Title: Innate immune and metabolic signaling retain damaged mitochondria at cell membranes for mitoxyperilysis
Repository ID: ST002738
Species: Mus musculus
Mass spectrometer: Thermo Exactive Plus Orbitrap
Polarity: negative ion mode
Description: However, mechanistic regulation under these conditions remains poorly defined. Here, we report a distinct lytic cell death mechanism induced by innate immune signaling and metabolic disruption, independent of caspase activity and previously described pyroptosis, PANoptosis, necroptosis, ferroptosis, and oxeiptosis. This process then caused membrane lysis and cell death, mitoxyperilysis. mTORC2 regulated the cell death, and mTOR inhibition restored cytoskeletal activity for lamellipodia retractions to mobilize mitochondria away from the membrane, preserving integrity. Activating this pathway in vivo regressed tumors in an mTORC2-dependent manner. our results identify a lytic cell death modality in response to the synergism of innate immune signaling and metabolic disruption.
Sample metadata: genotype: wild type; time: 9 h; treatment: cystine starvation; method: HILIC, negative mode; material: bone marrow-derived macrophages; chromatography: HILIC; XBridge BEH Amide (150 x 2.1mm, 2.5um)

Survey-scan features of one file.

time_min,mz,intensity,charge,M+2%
18.01,539.9569,2.1e5,-,-
18.01,819.5128,1.6e5,-,-
18.01,97.0268,1.4e5,-,-
18.01,245.0756,7.0e4,-,-
18.05,624.0654,1.0e6,-,-
18.05,542.0601,9.8e5,-,-
18.05,422.1883,4.6e5,-,-
18.05,140.9729,2.8e5,-,-
18.05,504.1909,2.7e5,-,-
18.05,586.1949,2.3e5,-,-
18.05,880.0098,2.1e5,-,-
18.05,72.3213,1.5e5,-,-
18.05,529.9871,1.4e5,-,-
18.05,750.2041,7.3e4,-,-
18.05,744.0154,7.3e4,-,-
18.09,340.1853,9.1e5,-,-
18.09,706.0695,8.5e5,-,-
18.09,788.0734,6.9e5,-,-
18.09,121.0295,1.7e5,-,-
18.09,668.1992,1.7e5,-,-
18.09,798.0059,1.5e5,-,-
18.09,140.9831,1.4e5,-,-
18.09,797.5466,1.3e5,-,-
18.09,143.1077,1.1e5,-,-
18.13,459.0586,5.1e5,-,-
18.13,300.0490,3.2e5,-,-
18.13,541.0603,3.2e5,-,-
18.13,705.0698,2.7e5,-,-
18.13,623.0662,2.3e5,-,-
18.13,155.0017,1.6e5,-,-
18.17,635.1235,8.2e5,-,-
18.17,717.1274,7.8e5,-,-
18.17,82.0031,4.8e5,-,-
18.17,377.0554,4.6e5,-,-
18.17,295.0524,2.6e5,-,-
18.17,225.0493,2.1e5,-,-
18.17,757.0046,1.6e5,-,-
18.21,284.0862,9.6e5,-,-
18.21,282.1208,5.2e5,-,-
18.21,787.0742,2.1e5,-,-
18.21,97.0268,1.7e5,-,-
18.21,560.9882,1.5e5,-,-
18.21,185.0567,1.5e5,-,-
18.21,141.0507,1.1e5,-,-
18.21,115.0764,6.1e4,-,-
18.24,211.0336,3.3e5,-,-
18.24,314.9784,1.9e5,-,-
18.24,304.1450,1.7e5,-,-
18.24,857.0022,1.5e5,-,-
18.24,374.0140,1.4e5,-,-
18.24,131.0827,1.4e5,-,-
18.24,365.9821,7.1e4,-,-
18.28,322.0443,9.9e5,-,-
18.28,703.9619,5.5e5,-,-
18.28,506.8916,4.5e5,-,-
18.28,293.0366,4.4e5,-,-
18.28,426.0296,3.2e5,-,-
18.28,171.0412,2.9e5,-,-
18.28,141.0610,2.8e5,-,-
18.28,785.9657,2.1e5,-,-
18.28,837.0274,1.6e5,-,-
18.28,255.2328,1.6e5,-,-
18.28,141.0479,7.0e4,-,-
18.28,480.9838,6.2e4,-,-
18.28,305.1638,5.2e4,-,-
18.32,118.9420,1.1e6,-,-
18.32,691.0170,1.0e6,1,-
18.32,337.0629,9.6e5,-,-
18.32,255.0597,8.1e5,-,-
18.32,773.0212,6.4e5,-,-
18.32,419.0658,6.3e5,-,-
18.32,241.0117,5.8e5,-,-
18.32,583.0725,4.9e5,-,-
18.32,424.8890,4.8e5,-,-
18.32,501.0688,4.7e5,-,-
18.32,342.8857,4.7e5,-,-
18.32,855.0254,4.6e5,-,-
18.32,868.0109,4.1e5,2,-
18.32,98.9559,4.0e5,-,-
18.32,609.0111,3.9e5,-,-
18.32,366.9473,3.7e5,-,-
18.32,323.0148,3.5e5,-,-
18.32,786.0073,3.2e5,-,-
18.32,665.0759,3.0e5,-,-
18.32,621.9588,2.7e5,-,-
18.32,508.0324,2.6e5,-,-
18.32,562.0357,2.4e5,-,-
18.32,745.0046,2.2e5,-,-
18.32,293.0111,2.2e5,-,-
18.32,404.0476,2.1e5,-,-
18.36,662.1028,9.9e5,-,-
18.36,540.0531,9.2e5,-,-
18.36,644.0404,6.1e5,-,-
18.36,726.0439,5.7e5,-,-
18.36,274.1044,5.5e5,-,-
18.36,339.0397,3.3e5,-,-
18.36,158.0253,3.2e5,-,-
18.36,714.0204,1.4e5,-,-
18.36,336.1677,1.2e5,-,-
18.40,652.0252,8.1e5,-,-
18.40,161.0568,7.3e5,-,-
18.40,570.0214,7.0e5,-,-
18.40,91.6331,6.6e5,-,-
18.40,466.0359,6.0e5,-,-
18.40,272.1725,5.3e5,-,-
18.40,243.0597,5.2e5,-,-
18.40,734.0290,5.2e5,-,-
18.40,237.0913,4.0e5,-,-
18.40,548.0379,3.7e5,-,-
18.40,483.1330,3.3e5,-,-
18.40,140.9730,3.2e5,-,-
18.40,423.1116,3.1e5,-,-
18.40,354.1759,3.1e5,-,-
18.40,816.0329,2.7e5,-,-
18.40,426.0220,2.5e5,-,-
18.40,806.5391,2.5e5,-,-
18.40,696.0519,1.2e5,-,-
18.40,117.9759,6.4e4,-,-
18.44,401.1299,1.1e6,1,-
18.44,217.0829,1.1e6,-,-
18.44,225.0993,1.1e6,-,-
18.44,232.0103,1.0e6,-,-
18.44,341.1090,7.6e5,1,-
18.44,692.9759,6.0e5,1,-
18.44,314.0135,5.8e5,-,-
18.44,417.9984,5.7e5,-,-
18.44,202.0832,5.2e5,-,-
18.44,500.0013,4.6e5,-,-
18.44,210.0285,4.1e5,-,-
18.44,582.0050,4.1e5,-,-
18.44,664.0090,4.1e5,-,-
18.44,307.1023,3.9e5,-,-
18.44,335.9957,3.7e5,-,-
18.44,396.0168,3.6e5,-,-
18.44,746.0118,3.3e5,-,-
18.44,838.5494,3.2e5,-,-
18.44,221.0665,3.1e5,-,-
18.44,488.0172,2.5e5,-,-
18.44,774.9980,2.4e5,-,-
18.44,88.0402,1.6e5,-,-
18.44,342.2002,1.3e5,-,-
18.44,683.5337,1.2e5,-,-
18.44,410.0613,5.7e4,-,-
18.47,260.0887,7.1e5,-,-
18.47,838.5081,2.9e5,-,-
18.47,282.0705,2.3e5,-,-
18.47,385.0167,1.9e5,-,-
18.47,140.9979,1.6e5,-,-
18.47,847.5425,7.4e4,-,-
18.47,385.0729,6.7e4,-,-
18.47,447.9854,6.2e4,-,-
18.47,112.0517,5.9e4,-,-
18.47,131.0350,5.7e4,-,-
18.51,303.0696,3.7e5,-,-
18.51,364.0740,1.8e5,-,-
18.51,445.0105,1.3e5,-,-
18.51,527.0132,7.7e4,-,-
18.51,125.9000,6.6e4,-,-
18.51,370.0107,6.5e4,-,-
18.51,97.1461,4.6e4,-,-
18.51,63.1686,4.1e4,-,-
18.55,259.0222,5.0e5,-,-
18.55,141.0351,4.5e5,-,-
18.55,588.0750,4.3e5,-,-
18.55,632.0405,3.6e5,-,-
18.55,219.0621,3.4e5,-,-
18.55,323.0469,2.8e5,-,-
18.55,155.0326,2.6e5,-,-
18.55,774.0031,1.9e5,-,-
18.55,865.0323,1.8e5,-,-
18.55,341.0255,1.4e5,-,-
18.55,201.0517,1.3e5,-,-
18.55,305.0795,6.9e4,-,-
18.55,319.0946,6.6e4,-,-
18.59,203.0674,5.8e5,-,-
18.59,692.9937,4.1e5,-,-
18.59,826.0195,2.5e5,1,-
18.59,715.5006,2.2e5,-,-
18.59,141.0415,1.7e5,-,-
18.59,289.0327,1.6e5,-,-
18.59,702.0286,1.5e5,-,-
18.59,201.1133,5.4e4,-,-
18.63,783.0294,2.1e5,-,-
18.63,574.9936,1.4e5,-,-
18.63,297.0703,1.3e5,-,-
18.63,129.0557,1.3e5,-,-
18.63,101.0244,1.3e5,-,-
18.63,141.0467,5.7e4,-,-
18.67,467.0349,9.2e5,-,-
18.67,549.0370,7.2e5,-,-
18.67,275.0882,6.4e5,-,-
18.67,631.0422,4.4e5,-,-
18.67,653.0241,2.3e5,-,-
18.67,434.0767,1.4e5,-,-
18.67,180.9571,1.2e5,-,-
18.67,140.9883,8.1e4,-,-
18.71,188.0677,8.8e5,-,-
18.71,270.0705,4.8e5,-,-
18.71,338.0663,3.6e5,-,-
18.71,82.0031,3.6e5,-,-
